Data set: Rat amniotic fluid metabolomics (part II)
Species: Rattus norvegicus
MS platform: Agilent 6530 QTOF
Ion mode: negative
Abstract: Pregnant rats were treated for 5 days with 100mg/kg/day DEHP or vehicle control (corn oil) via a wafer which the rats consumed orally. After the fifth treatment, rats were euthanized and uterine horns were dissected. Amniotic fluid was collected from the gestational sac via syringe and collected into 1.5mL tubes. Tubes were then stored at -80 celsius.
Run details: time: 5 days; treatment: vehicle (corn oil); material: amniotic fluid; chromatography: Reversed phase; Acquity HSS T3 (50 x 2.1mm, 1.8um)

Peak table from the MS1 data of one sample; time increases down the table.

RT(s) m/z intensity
1249 221.847 1.0e3
1251 269.839 1.4e3
1252 372.901 1.7e3
1253 225.067 1.6e3
1253 294.886 9.8e2
1253 576.858 9.0e2
1253 399.253 2.7e3
1254 132.943 1.5e3
1255 198.931 1.2e3
1256 135.898 9.9e2
1257 586.345 1.3e3
1257 224.564 9.9e2
1258 170.943 9.9e2
1258 255.823 1.3e3
1259 132.940 1.4e3
1260 211.917 1.2e3
1260 376.225 2.0e3
1260 146.929 1.5e3
1261 154.995 1.4e3
1262 265.852 1.1e3
1262 215.870 1.6e3
1262 170.870 1.2e3
1264 207.934 1.0e3
1264 288.620 1.3e3
1265 132.941 1.9e3
1266 154.999 1.4e3
1267 250.144 3.7e3
1267 246.886 9.0e2
1268 279.615 1.1e3
1268 255.823 9.9e2
1268 269.212 2.7e3
1268 132.944 1.5e3
1269 238.079 1.7e3
1270 391.281 9.4e2
1272 315.254 3.5e3
1272 304.914 3.0e3
1272 285.207 1.3e3
1273 391.286 9.7e2
1273 154.998 1.4e3
1273 376.224 1.1e3
1274 246.889 1.0e3
1275 310.930 2.8e3
1278 136.862 1.0e3
1278 243.893 9.1e2
1278 225.065 1.5e3
1278 445.258 1.1e3
1279 265.854 1.1e3
1279 502.266 1.8e3
1279 281.864 1.3e3
1279 580.290 1.0e3
1280 219.848 1.2e3
1280 414.889 9.5e2
1280 378.917 1.8e3
1280 235.858 1.3e3
1282 215.870 1.1e3
1282 339.215 1.1e3
1283 536.300 1.8e3
1285 368.889 9.7e2
1286 135.899 1.2e3
1286 279.613 1.1e3
1287 296.888 9.8e2
1288 445.258 1.7e3
1288 276.159 1.3e3
1289 294.884 9.8e2
1289 269.211 2.5e3
1289 581.239 1.3e3
1290 243.197 1.3e3
1291 260.907 1.2e3
1291 266.152 1.1e3
1291 446.905 1.0e3
1291 246.887 9.7e2
1291 154.999 1.1e3
1291 316.948 9.5e2
1291 368.889 9.5e2
1292 508.874 1.1e3
1292 300.902 1.1e3
1293 162.839 1.9e3
1293 219.846 1.3e3
1293 280.124 9.9e2
1294 648.277 1.7e3
1294 570.261 1.6e3
1294 203.888 1.4e3
1294 255.821 1.1e3
1294 283.112 1.0e3
1294 642.255 2.3e3
1294 584.231 1.8e3
1294 269.839 1.6e3
1294 452.277 1.2e3
1294 215.870 1.2e3
1294 598.244 1.2e3
1294 283.108 1.1e3
1294 379.272 1.0e3
1294 415.249 9.8e2
1295 710.246 1.5e3
1295 243.889 1.2e3
1295 279.867 1.6e3
1295 246.889 1.0e3
1296 536.299 3.4e3
1296 233.862 1.9e3
1296 238.076 1.4e3
1296 424.247 1.1e3
1296 562.314 3.9e3
1296 586.316 3.6e3
1297 438.266 2.0e3
1297 372.901 1.7e3
1299 257.211 1.2e3
1299 498.265 1.0e3
1299 528.286 3.2e3
1299 606.304 2.0e3
1299 440.888 1.6e3
1299 610.246 9.2e2
1300 184.913 1.3e3
1300 530.285 1.2e3
1300 316.947 9.1e2
1300 527.193 1.8e3
1301 659.148 2.1e3
1302 450.264 1.9e3
1302 198.931 1.5e3
1302 508.874 1.3e3
1302 260.913 1.0e3
1304 285.244 1.2e3
1304 284.878 1.1e3
1304 164.837 9.8e2
1305 383.230 1.6e3
1305 264.161 1.5e3
1305 319.228 1.1e3
1306 576.286 3.9e3
1306 654.303 2.3e3
1306 367.244 1.9e3
1306 328.100 1.8e3
1306 397.116 1.8e3
1306 299.147 1.5e3
1306 299.096 2.7e3
1306 329.127 2.3e3
1306 318.069 2.1e3
1306 267.157 1.7e3
1306 295.228 1.4e3
1306 465.104 9.5e2
1307 552.286 4.4e3
1307 630.304 2.7e3
1307 379.259 2.4e3
1307 556.324 1.1e3
1307 634.248 1.0e3
1307 446.228 9.8e2
1308 102.950 3.0e3
1308 184.911 1.0e3
1308 410.269 3.8e3
1308 474.263 3.5e3
1308 526.316 2.7e3
1308 284.224 2.2e3
1309 366.210 3.8e3
1309 285.242 2.4e3
1309 383.256 1.8e3
1309 417.230 1.1e3
1309 297.238 4.1e3
1309 243.197 3.6e3
1309 424.285 3.5e3
1309 235.170 2.0e3
1310 596.274 3.5e3
1310 203.886 1.4e3
1310 198.929 1.1e3
1310 255.823 1.0e3
1310 193.857 9.0e2
1310 674.289 2.7e3
1310 269.838 1.6e3
1310 658.243 1.4e3
1311 205.840 2.4e3
1311 207.836 2.2e3
1311 269.212 1.6e3
1311 271.835 1.4e3
1311 162.933 9.7e2
1311 238.931 9.2e2
1311 219.847 1.0e3
1312 299.152 1.2e3
1312 260.911 9.7e2
1312 508.875 9.6e2
1313 246.886 1.0e3
1313 283.258 9.5e2
1313 102.946 2.8e3
1313 293.210 2.8e3
1313 429.298 2.2e3
1313 475.307 2.2e3
1313 235.857 1.4e3
1313 365.141 1.2e3
1314 621.319 3.2e3
1314 478.293 1.5e3
1314 668.272 3.7e3
1314 610.246 3.4e3
1314 624.262 2.7e3
1314 531.286 1.8e3
1314 541.324 1.3e3
1314 804.245 1.2e3
1314 742.275 1.1e3
1314 664.265 1.1e3
1314 675.292 1.0e3
1314 597.282 9.7e2
1314 608.299 9.5e2
1315 165.895 2.1e3
1315 736.259 2.0e3
1315 624.271 2.0e3
